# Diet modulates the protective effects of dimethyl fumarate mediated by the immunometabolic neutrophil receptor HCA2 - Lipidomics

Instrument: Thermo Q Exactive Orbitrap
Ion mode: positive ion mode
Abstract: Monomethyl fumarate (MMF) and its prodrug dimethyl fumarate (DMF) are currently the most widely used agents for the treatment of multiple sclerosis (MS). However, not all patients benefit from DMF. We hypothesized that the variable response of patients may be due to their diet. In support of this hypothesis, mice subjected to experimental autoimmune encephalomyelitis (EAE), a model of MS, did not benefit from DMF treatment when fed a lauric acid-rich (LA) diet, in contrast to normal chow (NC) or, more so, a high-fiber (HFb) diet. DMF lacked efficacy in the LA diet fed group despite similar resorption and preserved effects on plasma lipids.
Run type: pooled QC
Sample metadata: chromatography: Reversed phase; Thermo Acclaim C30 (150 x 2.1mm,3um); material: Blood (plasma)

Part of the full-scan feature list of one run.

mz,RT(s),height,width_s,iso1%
946.5561,485,3.5e5,12,-
1640.0677,485,3.2e5,12,-
764.5224,485,3.1e5,12,-
777.5863,485,3.0e5,13,-
1661.0506,485,3.0e5,22,-
761.5890,485,2.5e5,17,-
788.6118,485,2.4e5,34,-
1065.4849,485,2.3e5,19,107
1617.0899,485,2.2e5,20,-
857.5170,488,1.6e6,16,62
879.4956,488,9.8e5,11,52
835.5324,488,7.7e5,11,-
507.4012,488,6.1e5,11,29
947.4823,488,5.4e5,11,-
779.6053,488,2.5e5,19,-
538.5183,488,1.4e5,8,-
781.6435,491,7.5e5,10,-
556.5302,491,2.4e5,10,-
892.6262,491,2.0e5,17,-
718.5820,491,1.8e5,10,-
771.9034,491,1.3e5,12,-
1498.8374,492,5.7e5,12,84
882.5988,492,5.4e5,15,46
745.5861,492,1.9e5,10,-
829.6783,492,1.5e5,10,-
1520.8202,492,1.2e5,8,-
1476.8558,494,8.3e5,10,84
1493.8822,494,4.7e5,12,89
690.5399,494,1.6e5,14,-
666.6019,494,1.4e5,12,47
1627.0760,494,1.3e5,10,-
691.4856,494,1.2e5,6,-
794.5679,495,4.7e6,19,53
839.5531,495,3.0e6,12,49
601.5183,495,2.3e6,12,45
844.5081,495,1.7e6,12,49
866.4904,495,1.0e6,12,47
822.5265,495,9.5e5,12,49
607.3899,495,9.4e5,10,40
883.5302,495,7.7e5,12,69
905.5132,495,6.0e5,10,42
629.3721,495,4.4e5,8,57
861.5460,495,3.3e5,14,53
1002.4625,495,3.2e5,12,45
791.6040,495,2.3e5,10,55
551.3275,495,2.2e5,8,-
973.5012,495,1.8e5,10,60
1070.4508,495,1.7e5,9,61
1649.0547,495,1.6e5,10,-
652.4477,495,1.5e5,9,-
495.2652,495,1.5e5,7,-
904.4775,495,1.4e5,10,-
1041.4875,495,1.3e5,10,-
1124.7195,495,1.1e5,7,-
740.5582,497,1.9e6,19,50
934.4755,497,3.9e5,12,53
893.1291,497,1.7e5,15,-
663.4519,497,1.3e5,22,-
1192.8018,498,1.0e6,9,81
1197.7562,498,4.2e5,11,85
756.4970,498,2.5e5,8,-
762.5396,498,2.4e5,13,-
1213.7310,498,1.9e5,7,-
457.9598,498,1.2e5,14,-
762.5038,498,1.2e5,7,-
1236.8402,500,2.7e6,9,71
1222.8467,500,1.7e6,9,92
649.5175,500,1.6e6,10,44
1235.8411,500,1.3e6,9,-
816.5888,500,8.7e5,13,58
834.5247,500,7.5e5,9,-
1955.3158,500,6.7e5,8,114
740.5221,500,5.0e5,12,-
870.5238,500,5.0e5,9,-
800.5796,500,4.3e5,13,57
1981.3295,500,4.2e5,8,110
914.5065,500,3.8e5,8,-
982.4977,500,3.4e5,11,56
714.5417,500,2.6e5,13,55
867.5811,500,2.3e5,12,-
622.4793,500,2.3e5,5,-
836.4928,500,2.0e5,11,-
787.6024,500,1.7e5,11,-
845.6721,500,1.7e5,8,-
871.1141,500,1.6e5,8,-
1064.4998,500,1.2e5,7,-
766.5344,502,2.9e6,15,44
846.5210,502,2.3e6,17,45
865.5696,502,8.0e5,14,-
794.5093,502,3.3e5,9,-
1050.4860,502,2.4e5,9,-
838.5684,502,1.6e5,9,-
805.6181,504,2.5e6,14,-
827.5990,504,8.8e5,9,-
847.5981,507,2.4e6,14,42
913.5243,507,1.7e6,19,-
852.5568,507,1.6e6,14,-
964.5196,507,1.2e6,19,69
1299.8185,507,1.0e6,11,-
1680.0996,507,9.5e5,14,-
741.5311,507,8.8e5,21,61
886.5061,507,8.5e5,21,62
910.5480,507,8.3e5,19,-
1032.5117,507,7.9e5,16,-
1679.0937,507,5.6e5,24,-
820.5794,507,3.8e5,8,-
1231.3298,510,4.8e6,11,134
1583.6166,510,4.5e6,8,103
844.5204,510,3.9e6,14,55
1702.0963,510,3.5e6,14,107
1531.6170,510,3.4e6,8,-
1179.8315,510,3.2e6,11,194
1428.1210,510,2.7e6,11,118
1599.1060,510,2.7e6,14,101
1406.1366,510,2.5e6,8,-
1214.3300,510,2.3e6,11,81
1563.1127,510,2.2e6,14,-
1610.1090,510,2.1e6,14,87
1589.1320,510,1.9e6,17,64
1623.1106,510,1.7e6,11,118
1572.1125,510,1.7e6,11,-
685.5607,510,1.6e6,14,36
829.0503,510,1.6e6,14,34
818.0567,510,1.4e6,11,63
777.0495,510,1.4e6,14,72
766.5719,510,1.3e6,18,70
1265.3203,510,1.2e6,11,168
1220.3380,510,1.2e6,11,103
1128.3300,510,1.2e6,11,-
1658.1169,510,1.1e6,11,-
2020.8942,510,1.0e6,14,-
1576.1240,510,1.0e6,11,96
865.6194,510,1.0e6,21,51
1598.1133,510,9.9e5,16,-
1248.3213,510,9.8e5,11,84
1162.8282,510,9.6e5,11,-
781.6461,510,8.9e5,14,-
790.5744,510,8.9e5,17,47
1574.1090,510,8.8e5,11,-
769.4766,510,8.0e5,14,-
1551.1144,510,7.6e5,16,-
1221.8439,510,7.4e5,19,-
793.5413,513,2.0e6,19,-
1535.1478,513,1.5e6,14,127
1652.0895,513,1.3e6,17,45
666.4823,513,1.1e6,17,37
1647.1054,513,1.0e6,11,172
1151.5706,513,4.6e5,21,-
776.5768,516,3.6e6,14,47
1512.0860,516,2.2e6,9,103
1557.1293,516,2.1e6,16,93
1244.8393,516,2.0e6,11,82
1535.0712,516,1.2e6,11,-
716.5553,516,9.5e5,19,-
815.5499,518,3.5e6,13,46
922.5504,518,2.4e6,18,57
802.5928,518,1.6e6,18,-
820.5042,518,1.3e6,10,-
798.5255,518,1.2e6,12,54
1687.1427,518,1.1e6,10,-
1441.2113,518,1.1e6,10,-
870.5419,518,8.1e5,12,72
1631.1109,518,7.4e5,18,85
1198.8753,518,5.4e5,10,-
1581.1127,518,4.4e5,18,-
1544.2043,521,4.9e6,12,89
1592.2049,521,4.1e6,12,86
1570.2183,521,2.9e6,10,79
1463.1939,521,2.4e6,10,77
720.6339,521,1.3e6,12,58
1400.8231,521,1.1e6,12,76
701.5533,521,8.7e5,10,-
796.5083,521,5.8e5,12,-
828.6098,523,4.8e6,10,40
522.5959,523,3.4e6,12,45
759.6194,523,2.8e6,12,-
1476.2843,523,2.5e6,10,74
738.7142,523,1.9e6,10,-
896.6014,523,1.2e6,10,-
777.5378,523,1.0e6,10,-
738.7342,523,6.8e5,10,-
845.6071,523,6.8e5,10,-
736.6341,523,6.4e5,10,-
964.5921,523,5.0e5,10,-
1422.8044,523,4.3e5,10,-
1418.8506,523,3.4e5,10,-
1492.1729,525,4.2e6,7,97
841.5675,525,3.3e6,13,56
1560.0878,525,1.7e6,12,116
814.5702,525,1.4e6,7,-
795.5698,525,1.3e6,13,-
826.5949,525,8.4e5,10,76
822.5212,528,4.8e6,13,-
1542.1939,528,2.3e6,8,110
1465.0998,528,2.2e6,11,-
751.5715,528,1.6e6,8,-
797.5865,528,7.7e5,23,-
1520.2053,532,4.9e6,12,89
805.0522,532,2.2e6,15,-
623.5028,532,1.9e6,12,-
1629.0950,532,1.6e6,9,-
1173.8647,532,1.4e6,15,-
1488.0917,532,1.4e6,11,63
2367.6725,534,4.4e6,9,209
2368.1661,534,4.3e6,9,214
1591.5893,534,4.1e6,15,-
2347.6891,534,4.0e6,30,-
2359.1625,534,3.9e6,13,134
1976.8879,534,3.2e6,30,-
1566.5956,534,3.2e6,9,-
1965.8913,534,2.9e6,30,151
2370.1756,534,2.8e6,13,64
2357.1670,534,2.7e6,9,-
2343.6632,534,2.6e6,15,-
1654.0954,534,2.5e6,12,149
2357.6721,534,2.0e6,23,120
1957.9027,534,2.0e6,33,-
2349.6583,534,1.6e6,19,-
1946.3919,534,1.5e6,13,-
2020.8747,534,1.1e6,13,-
791.5477,534,9.4e5,15,-
575.5014,537,4.6e6,16,38
569.5385,537,4.2e6,15,-
782.4507,537,3.9e6,12,-
820.5252,537,3.4e6,16,59
1990.3961,537,3.4e6,13,140
793.5575,537,2.2e6,42,90
2373.6820,537,2.2e6,13,47
1958.3913,537,2.0e6,13,-
1970.8878,537,1.8e6,13,-
1523.1059,537,1.7e6,15,-
2378.6621,537,1.2e6,24,-
1971.3894,537,9.6e5,13,-
841.6183,537,9.0e5,12,-
2391.6614,537,8.7e5,13,-
745.4786,537,8.3e5,16,-
1208.3361,540,4.5e6,10,147
1599.1167,540,4.0e6,23,155
682.5580,540,2.8e6,13,-
1604.0934,540,2.5e6,30,-
2393.6764,540,1.9e6,13,153
2002.8876,540,1.8e6,13,180
1641.1560,540,1.5e6,10,-
1986.3756,540,1.1e6,13,-
2388.6563,540,9.2e5,13,-
1562.6106,544,5.0e6,17,-
1601.6278,544,4.5e6,10,-
1183.8324,544,4.1e6,10,155
2347.1785,544,2.1e6,26,-
1580.1013,544,2.0e6,33,151
2358.1781,544,1.7e6,15,-
1597.1108,544,1.6e6,36,154
1999.8902,544,1.4e6,30,-
1490.1120,547,4.3e6,21,111
1501.1180,547,3.9e6,18,-
1954.3923,547,3.4e6,18,137
1567.5951,547,2.1e6,19,-
1976.3890,547,2.1e6,17,-
2332.6700,547,1.9e6,26,210
2350.1677,547,1.8e6,27,-
2344.6675,547,1.8e6,26,159
1940.8866,547,1.6e6,19,158
1973.8811,547,1.4e6,30,-
2352.6645,547,1.3e6,30,-
1928.8933,551,5.1e6,14,217
721.4758,551,3.7e6,17,-
2334.1726,551,3.7e6,21,75
1920.9032,551,3.2e6,14,-
1572.1024,551,3.1e6,27,162
781.0526,551,2.5e6,14,-
2307.6742,551,2.5e6,23,-
2330.6610,551,2.0e6,18,-
1193.3207,551,1.9e6,17,107
2363.6527,551,1.8e6,26,108
1194.8305,551,1.4e6,20,-
1964.8955,554,4.8e6,21,-
1964.3931,554,4.6e6,17,68
758.4358,554,3.6e6,17,-
2335.6895,554,2.8e6,17,-
1585.1088,554,2.6e6,24,137
1580.6019,554,2.3e6,24,130
1959.8809,554,2.2e6,17,90
1959.3871,554,2.0e6,33,129
1972.3853,554,1.5e6,20,106
2389.6622,554,1.3e6,24,-
2354.6568,554,1.2e6,30,101
1998.3867,554,1.1e6,24,-
1962.3791,554,1.1e6,24,-
599.5007,558,3.9e6,10,-
1606.0951,558,3.7e6,24,106
1549.1235,558,3.5e6,10,-
1946.8827,558,3.3e6,17,59
1955.9071,558,3.0e6,27,130
2348.6879,558,3.0e6,33,66
769.5620,558,2.7e6,20,64
1524.0980,558,2.2e6,13,-
1206.3276,558,1.9e6,23,139
1568.5998,558,1.8e6,30,150
651.5313,558,1.6e6,13,-
1985.8901,558,1.3e6,24,-
770.5659,561,4.8e6,24,41
1577.1360,561,3.4e6,20,125
1598.1220,561,2.0e6,16,116
1197.8503,561,1.5e6,12,203
1240.8275,561,1.3e6,12,-
1219.3350,561,1.3e6,27,146
1591.6415,561,7.1e5,12,-
766.5368,564,4.5e6,15,43
577.5185,564,3.5e6,15,-
1632.1129,564,3.2e6,12,86
822.5387,564,2.2e6,16,-
816.5909,564,1.2e6,15,-
842.5666,567,1.6e6,12,-
717.5917,570,2.1e6,18,-
842.6280,570,2.1e6,15,76
720.5544,573,3.8e6,19,41
1154.3719,573,2.5e6,8,-
776.0970,573,1.7e6,19,-
1574.1703,573,1.3e6,22,-
1604.1567,573,1.2e6,19,71
1628.1606,573,9.1e5,24,-
1183.8698,573,9.0e5,24,100
753.5217,576,4.7e6,16,42
753.7044,576,4.6e6,16,42
716.5198,576,3.8e6,12,40
1527.1947,576,3.8e6,12,-
1167.3826,576,2.8e6,19,123
1557.1843,576,2.8e6,9,77
1179.3845,576,2.4e6,13,154
753.5016,576,2.4e6,16,-
1560.6782,576,2.1e6,13,73
1606.6612,576,2.0e6,13,-
1571.6722,576,1.8e6,13,108
575.5006,576,1.8e6,12,-
1547.6668,576,1.3e6,12,101
1194.8701,576,1.2e6,22,123
1582.1659,576,1.2e6,19,-
1612.6660,576,1.1e6,13,-
1156.3874,576,1.1e6,12,-
1651.1510,576,1.1e6,16,-
2314.7851,576,1.1e6,12,-
1626.1470,576,9.6e5,25,-
1580.1611,576,8.9e5,34,-
1608.1642,576,7.2e5,16,-
751.5995,579,4.5e6,19,-
1639.1502,579,3.3e6,16,-
1499.1709,579,3.0e6,11,-
1549.1839,579,2.3e6,13,-
1638.1417,579,1.7e6,22,-
1646.1286,579,1.3e6,13,63
1599.6640,579,1.3e6,13,-
1622.1554,579,1.2e6,13,105
1521.1609,579,1.0e6,22,-
1613.1601,579,8.1e5,16,-
1575.6550,579,7.3e5,16,183
1669.1204,579,5.4e5,30,-
1684.1287,583,3.2e6,13,77
1614.1411,583,2.8e6,31,111
748.5281,583,2.4e6,13,52
1797.1005,583,2.4e6,10,68
1717.1161,583,2.3e6,16,85
742.5363,583,2.2e6,22,-
1694.1245,583,1.8e6,16,-
1577.1616,583,1.3e6,16,66
1520.1856,583,1.2e6,13,-
1622.6546,583,1.1e6,13,113
1182.8647,583,1.1e6,22,-
1575.1565,583,1.1e6,24,122
1589.6681,583,9.0e5,13,-
1818.0817,583,8.7e5,16,-
1634.6549,583,8.6e5,13,-
1675.1434,583,7.9e5,13,-
1650.1473,583,6.7e5,13,-
1661.1388,583,5.6e5,25,-
931.5262,586,2.9e6,16,55
1609.1891,586,1.8e6,12,91
601.5191,586,1.2e6,22,-
1683.1322,586,9.3e5,12,-
1207.8730,586,9.1e5,19,102
1715.1036,586,8.7e5,15,141
840.5892,586,8.4e5,12,-
1581.1635,586,7.2e5,27,-
791.0840,586,7.1e5,24,78
1742.1139,586,6.6e5,12,93
1739.1082,586,5.8e5,9,-
788.5561,589,3.9e6,15,45
898.5518,589,1.6e6,27,57
768.5499,589,1.3e6,25,55
822.5391,589,1.1e6,15,-
924.5699,589,1.1e6,14,75
1564.1169,589,7.0e5,11,-
860.5733,589,6.9e5,22,50
846.5438,589,6.0e5,19,-
774.5467,589,4.9e5,14,-
915.5447,589,4.1e5,11,-
874.5545,592,4.1e6,20,56
692.5583,592,3.2e6,18,48
814.5690,592,8.9e5,30,55
1660.1320,592,4.9e5,11,-
828.5473,592,4.3e5,14,-
